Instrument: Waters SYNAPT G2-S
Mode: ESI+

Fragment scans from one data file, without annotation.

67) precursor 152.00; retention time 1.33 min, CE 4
110.060 | 100

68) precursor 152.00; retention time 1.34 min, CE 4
109.959 | 9; 110.061 | 100; 125.039 | 11; 140.940 | 10

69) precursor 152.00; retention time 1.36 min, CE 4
110.061 | 100; 111.065 | 10; 125.040 | 10

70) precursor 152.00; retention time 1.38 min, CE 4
110.060 | 100; 125.039 | 8

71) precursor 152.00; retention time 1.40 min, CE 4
110.061 | 100; 125.039 | 11

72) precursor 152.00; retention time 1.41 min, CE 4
110.061 | 100; 125.040 | 10; 140.940 | 9

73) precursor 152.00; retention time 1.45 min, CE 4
110.061 | 100; 122.974 | 13

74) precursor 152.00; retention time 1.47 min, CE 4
110.061 | 100; 140.940 | 13

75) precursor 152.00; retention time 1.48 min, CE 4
110.061 | 100; 111.063 | 10; 122.930 | 10; 125.040 | 10; 136.990 | 12

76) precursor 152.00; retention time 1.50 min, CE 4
110.060 | 100; 136.992 | 9

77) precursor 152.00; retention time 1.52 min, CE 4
107.959 | 11; 109.959 | 11; 110.060 | 100; 125.039 | 18

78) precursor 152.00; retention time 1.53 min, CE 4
110.061 | 100; 136.990 | 17; 140.942 | 10

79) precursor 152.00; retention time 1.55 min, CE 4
107.961 | 13; 110.060 | 100; 122.931 | 8; 125.040 | 20; 136.992 | 9

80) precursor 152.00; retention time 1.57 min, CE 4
107.960 | 16; 110.061 | 100; 122.931 | 11; 125.039 | 15; 136.989 | 14

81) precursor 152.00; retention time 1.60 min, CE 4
110.061 | 100; 111.064 | 10; 122.931 | 12; 122.976 | 12; 125.040 | 16; 136.991 | 19

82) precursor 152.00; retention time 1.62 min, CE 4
107.960 | 12; 109.959 | 10; 110.060 | 100; 112.053 | 10; 122.930 | 21; 122.975 | 18; 136.991 | 24

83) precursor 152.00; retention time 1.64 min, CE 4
107.961 | 11; 110.061 | 100; 111.044 | 7; 111.063 | 7; 122.931 | 7; 125.039 | 13; 136.991 | 8; 140.940 | 12

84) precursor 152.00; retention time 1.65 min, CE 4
110.061 | 100; 111.064 | 12; 118.979 | 8; 125.041 | 8; 136.991 | 12; 140.941 | 11

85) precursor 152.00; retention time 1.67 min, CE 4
110.061 | 100; 122.931 | 9; 136.988 | 10

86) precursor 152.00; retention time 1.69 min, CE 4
104.963 | 10; 110.061 | 100; 111.064 | 9; 125.039 | 19; 140.941 | 12

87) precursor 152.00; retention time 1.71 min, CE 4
110.060 | 100; 111.064 | 14; 125.040 | 16; 136.989 | 12

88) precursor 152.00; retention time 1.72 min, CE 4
107.961 | 10; 109.959 | 10; 110.061 | 100; 111.065 | 14; 125.038 | 13

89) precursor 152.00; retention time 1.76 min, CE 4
107.959 | 12; 110.061 | 100; 111.064 | 11; 118.980 | 9; 122.976 | 9; 125.040 | 18; 135.117 | 11; 136.988 | 12

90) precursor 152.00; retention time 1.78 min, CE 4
107.961 | 10; 110.060 | 100; 122.931 | 14; 125.039 | 16; 136.990 | 14; 140.941 | 8

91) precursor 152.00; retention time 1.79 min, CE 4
88.970 | 11; 107.961 | 12; 110.061 | 100; 111.064 | 13; 122.929 | 12; 122.974 | 12; 125.040 | 15; 136.991 | 11; 137.020 | 11

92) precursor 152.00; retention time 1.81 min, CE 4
107.961 | 12; 109.959 | 8; 110.061 | 100; 111.064 | 8; 116.070 | 9; 122.929 | 11; 122.974 | 9; 125.038 | 8; 133.104 | 9; 136.988 | 11; 140.941 | 11

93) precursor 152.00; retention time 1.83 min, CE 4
90.949 | 8; 107.960 | 14; 110.060 | 100; 118.979 | 9; 122.929 | 12; 122.974 | 8; 125.040 | 14; 135.118 | 8; 136.991 | 16; 140.943 | 10

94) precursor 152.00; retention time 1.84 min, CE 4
107.962 | 21; 109.959 | 16; 110.060 | 100; 110.074 | 18; 111.064 | 18; 122.975 | 21; 125.039 | 10; 133.104 | 11; 136.991 | 17

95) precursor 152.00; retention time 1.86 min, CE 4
107.961 | 22; 110.060 | 100; 111.063 | 9; 122.976 | 11; 125.040 | 11; 135.061 | 9; 139.045 | 10

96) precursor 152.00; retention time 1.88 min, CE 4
107.960 | 14; 109.959 | 20; 110.061 | 100; 122.927 | 12; 125.039 | 25; 125.094 | 8; 136.991 | 13; 139.043 | 12; 140.941 | 15
